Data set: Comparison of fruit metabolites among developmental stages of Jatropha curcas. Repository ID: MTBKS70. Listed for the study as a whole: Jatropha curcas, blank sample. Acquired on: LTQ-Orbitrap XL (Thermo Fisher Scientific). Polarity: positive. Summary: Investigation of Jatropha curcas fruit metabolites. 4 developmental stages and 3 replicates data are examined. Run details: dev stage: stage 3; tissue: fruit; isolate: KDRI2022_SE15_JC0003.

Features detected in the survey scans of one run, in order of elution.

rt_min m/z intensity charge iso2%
20.56 468.081 8.6e4 - -
20.56 374.229 6.7e4 - -
20.56 512.712 5.8e4 - -
20.56 1401.191 5.0e4 1 -
20.56 1034.466 5.0e4 2 -
20.56 1419.202 4.6e4 - -
20.56 329.064 4.4e4 - -
20.56 282.021 3.9e4 - -
20.56 1057.382 3.8e4 - -
20.59 590.114 2.7e5 1 -
20.59 264.544 1.2e5 2 -
20.59 272.530 6.4e4 - -
20.62 346.164 7.0e4 - -
20.62 592.540 3.8e4 - -
20.65 177.034 4.1e5 - -
20.65 959.101 2.2e5 1 11
20.65 834.099 9.3e4 1 -
20.65 1018.137 7.4e4 1 -
20.65 1147.152 6.7e4 - -
20.65 411.951 5.1e4 - -
20.68 831.089 2.3e5 1 7
20.68 397.169 7.2e4 2 -
20.68 469.175 5.8e4 - -
20.68 1127.084 5.5e4 1 -
20.68 179.013 4.9e4 - -
20.68 731.161 4.4e4 - -
20.68 235.169 3.8e4 - -
20.68 572.027 3.7e4 2 -
20.71 546.278 6.5e4 - -
20.71 151.039 4.9e4 - -
20.74 251.034 1.2e5 - -
20.74 907.193 6.8e4 - -
20.74 297.040 5.0e4 - -
20.74 125.986 4.9e4 - -
20.74 475.240 4.2e4 - -
20.77 145.050 4.2e5 - -
20.77 579.150 2.8e5 1 -
20.77 812.419 8.1e4 - -
20.77 438.085 7.3e4 - -
20.77 434.202 6.3e4 - -
